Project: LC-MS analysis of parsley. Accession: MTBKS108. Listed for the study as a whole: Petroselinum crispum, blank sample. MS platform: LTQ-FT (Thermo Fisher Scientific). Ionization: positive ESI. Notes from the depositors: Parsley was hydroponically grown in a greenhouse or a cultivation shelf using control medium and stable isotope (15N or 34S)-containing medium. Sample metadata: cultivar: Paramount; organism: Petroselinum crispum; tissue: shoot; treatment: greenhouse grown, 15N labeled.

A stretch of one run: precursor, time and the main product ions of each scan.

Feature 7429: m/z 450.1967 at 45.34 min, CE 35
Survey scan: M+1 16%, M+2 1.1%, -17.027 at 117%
| m/z | rel. int. |
|---|---|
| 138.965 | 35 |
| 166.987 | 909 |
| 168.998 | 28 |
| 185.060 | 58 |
| 231.049 | 39 |
| 249.143 | 27 |
| 270.004 | 66 |
| 373.199 | 244 |
| 378.804 | 26 |
| 396.980 | 215 |
| 415.211 | 389 |
| 432.202 | 260 |
| 433.071 | 999 |
| 440.967 | 50 |

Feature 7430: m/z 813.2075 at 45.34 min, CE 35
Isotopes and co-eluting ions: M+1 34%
| m/z | rel. int. |
|---|---|
| 271.047 | 451 |
| 403.236 | 33 |
| 433.050 | 54 |
| 519.146 | 999 |
| 561.045 | 21 |
| 565.134 | 41 |
| 651.119 | 776 |
| 681.119 | 23 |

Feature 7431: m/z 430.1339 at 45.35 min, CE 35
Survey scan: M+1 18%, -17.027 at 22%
| m/z | rel. int. |
|---|---|
| 180.939 | 121 |
| 254.056 | 87 |
| 255.240 | 139 |
| 263.223 | 143 |
| 313.279 | 95 |
| 340.796 | 202 |
| 342.218 | 88 |
| 376.216 | 245 |
| 383.683 | 120 |
| 386.391 | 93 |
| 393.440 | 216 |
| 394.980 | 640 |
| 411.314 | 999 |
| 413.345 | 283 |

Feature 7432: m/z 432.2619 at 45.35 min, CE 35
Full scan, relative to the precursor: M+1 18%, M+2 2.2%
| m/z | rel. int. |
|---|---|
| 225.142 | 47 |
| 355.070 | 28 |
| 396.941 | 999 |
| 415.216 | 28 |

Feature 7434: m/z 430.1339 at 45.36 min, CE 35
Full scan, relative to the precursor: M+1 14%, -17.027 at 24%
| m/z | rel. int. |
|---|---|
| 126.938 | 123 |
| 189.144 | 59 |
| 230.970 | 531 |
| 248.281 | 76 |
| 248.956 | 684 |
| 293.154 | 110 |
| 359.095 | 42 |
| 376.059 | 73 |
| 376.814 | 446 |
| 394.289 | 135 |
| 394.923 | 999 |
| 411.213 | 106 |
| 412.124 | 461 |
| 412.927 | 755 |

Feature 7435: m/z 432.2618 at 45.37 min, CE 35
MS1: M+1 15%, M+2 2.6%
| m/z | rel. int. |
|---|---|
| 354.974 | 25 |
| 396.973 | 999 |

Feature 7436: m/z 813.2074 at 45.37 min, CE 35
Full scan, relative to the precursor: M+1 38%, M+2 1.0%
| m/z | rel. int. |
|---|---|
| 271.130 | 360 |
| 403.170 | 33 |
| 433.174 | 52 |
| 519.112 | 999 |
| 565.097 | 22 |
| 651.084 | 728 |
| 681.117 | 25 |
| 795.112 | 31 |

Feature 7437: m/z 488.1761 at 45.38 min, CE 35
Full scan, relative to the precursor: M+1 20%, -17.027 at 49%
| m/z | rel. int. |
|---|---|
| 162.907 | 183 |
| 239.057 | 56 |
| 288.794 | 475 |
| 305.836 | 71 |
| 306.913 | 838 |
| 383.961 | 53 |
| 401.874 | 195 |
| 434.817 | 51 |
| 441.464 | 55 |
| 443.283 | 49 |
| 444.153 | 57 |
| 456.291 | 57 |
| 469.937 | 734 |
| 470.653 | 999 |

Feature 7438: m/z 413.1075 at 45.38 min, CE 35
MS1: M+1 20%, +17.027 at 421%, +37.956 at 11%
| m/z | rel. int. |
|---|---|
| 170.906 | 129 |
| 185.129 | 124 |
| 209.169 | 110 |
| 214.150 | 156 |
| 250.294 | 282 |
| 289.183 | 145 |
| 301.353 | 116 |
| 309.297 | 208 |
| 325.319 | 173 |
| 329.390 | 156 |
| 351.174 | 156 |
| 369.285 | 277 |
| 395.270 | 999 |
| 398.277 | 367 |

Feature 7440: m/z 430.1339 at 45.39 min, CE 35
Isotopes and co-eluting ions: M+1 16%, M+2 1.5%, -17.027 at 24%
| m/z | rel. int. |
|---|---|
| 126.980 | 52 |
| 189.042 | 69 |
| 230.868 | 469 |
| 248.237 | 143 |
| 248.982 | 585 |
| 272.924 | 40 |
| 359.037 | 38 |
| 376.221 | 68 |
| 376.904 | 417 |
| 394.295 | 74 |
| 394.941 | 707 |
| 411.296 | 94 |
| 411.960 | 94 |
| 412.733 | 999 |

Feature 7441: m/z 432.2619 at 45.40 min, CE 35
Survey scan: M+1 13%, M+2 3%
| m/z | rel. int. |
|---|---|
| 234.966 | 21 |
| 355.053 | 21 |
| 396.950 | 999 |

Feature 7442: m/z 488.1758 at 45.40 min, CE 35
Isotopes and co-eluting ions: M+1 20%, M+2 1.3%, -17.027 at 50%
| m/z | rel. int. |
|---|---|
| 145.005 | 62 |
| 162.871 | 198 |
| 235.060 | 83 |
| 270.936 | 60 |
| 289.043 | 463 |
| 306.349 | 146 |
| 307.050 | 999 |
| 367.095 | 65 |
| 402.074 | 117 |
| 440.450 | 68 |
| 442.131 | 77 |
| 443.941 | 69 |
| 460.190 | 61 |
| 469.928 | 462 |
